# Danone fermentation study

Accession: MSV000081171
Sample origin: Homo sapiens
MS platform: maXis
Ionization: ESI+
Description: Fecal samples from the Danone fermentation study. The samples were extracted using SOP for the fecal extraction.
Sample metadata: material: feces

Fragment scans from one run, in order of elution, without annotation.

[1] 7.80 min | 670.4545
117.090:13 175.132:4 215.143:6 244.165:3 271.150:3 273.190:4 276.857:3 365.129:6 423.365:4 443.353:4 474.267:3 490.368:3 561.346:3 603.288:3 659.461:4 663.444:3 666.443:3 667.396:5 667.512:33 668.000:6 668.517:17 670.457:100

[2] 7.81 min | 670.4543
87.044:2 117.090:4 175.135:5 186.124:5 215.146:3 233.174:5 244.169:2 302.211:2 325.211:2 331.186:2 355.294:2 360.253:2 365.137:2 385.232:2 389.243:3 621.419:3 659.450:2 660.461:3 667.514:21 667.984:5 668.508:11 670.458:100

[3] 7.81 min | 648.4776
101.096:6 117.089:40 137.106:6 138.133:4 146.114:5 151.092:4 172.064:4 175.130:19 175.194:4 195.151:4 204.157:6 233.173:21 279.133:4 291.213:9 337.105:100 338.110:13 411.155:4 449.289:5 481.245:4 521.403:4 645.411:7 645.475:6

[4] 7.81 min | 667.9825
117.090:28 175.135:8 186.123:14 204.159:13 233.171:7 313.239:13 323.082:15 325.200:9 338.104:7 353.267:7 357.257:26 390.251:7 393.201:8 401.285:18 621.424:12 659.506:7 664.424:8 665.366:18 665.438:100 666.309:8 666.440:53 667.979:32

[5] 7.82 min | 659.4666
81.033:13 99.082:23 101.099:18 117.091:100 157.105:14 157.122:10 175.134:46 186.125:57 213.049:12 215.144:36 233.176:16 244.168:25 271.208:10 273.187:36 331.206:10 389.252:14 447.297:21 505.339:11 621.414:11 643.464:13 648.919:10 657.414:11

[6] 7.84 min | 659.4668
99.079:16 117.091:100 118.097:16 157.117:18 159.136:15 175.132:25 186.121:76 204.152:18 215.145:59 233.173:49 244.167:48 262.206:19 273.188:18 302.216:16 331.209:19 447.297:41 505.333:32 643.461:24 644.451:22 657.405:20 657.460:28 659.463:32

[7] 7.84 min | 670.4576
99.082:4 117.092:9 175.134:7 183.212:3 186.125:4 233.176:4 244.171:4 273.188:7 366.239:3 389.256:5 659.468:4 659.970:3 667.307:3 667.378:2 667.441:5 667.516:23 667.895:2 667.980:11 668.385:3 668.472:7 668.522:8 670.459:100

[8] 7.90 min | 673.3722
101.069:5 127.080:4 216.940:4 233.112:4 251.135:4 364.237:4 407.155:4 407.203:31 408.204:10 495.366:4 617.302:9 617.393:4 618.313:4 663.413:4 669.448:11 669.950:21 670.394:14 670.459:79 670.964:68 671.400:5 671.467:28 673.366:100

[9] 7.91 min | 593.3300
105.038:8 125.062:5 141.171:5 149.069:6 165.017:5 175.152:5 183.030:10 212.132:5 257.039:8 291.199:6 310.314:9 313.288:5 314.103:6 328.298:5 367.262:5 429.302:8 499.286:7 537.277:6 575.410:5 577.496:5 591.395:33 593.332:100

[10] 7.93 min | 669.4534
89.063:7 115.070:7 117.090:7 173.123:7 215.023:11 232.981:7 311.296:8 358.256:9 365.139:11 371.246:9 401.224:11 407.216:7 457.274:10 621.432:9 665.439:12 666.443:43 666.977:10 667.083:8 667.381:15 667.446:30 667.495:47 669.453:100

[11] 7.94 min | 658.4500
115.076:100 117.091:39 139.080:25 156.095:18 185.120:26 186.132:15 205.091:15 233.178:20 244.168:15 305.061:15 313.279:16 327.696:15 370.192:15 387.236:20 407.199:14 435.199:17 509.269:21 643.447:26 655.464:28 656.477:17 656.934:16 658.445:24

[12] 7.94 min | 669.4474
81.032:7 115.075:9 186.118:8 197.116:10 213.110:10 214.133:8 233.175:10 313.250:8 327.144:11 331.230:8 401.216:11 650.480:9 659.465:10 665.438:13 666.430:43 666.755:8 667.380:17 667.449:31 667.504:21 667.552:14 667.884:8 669.445:100
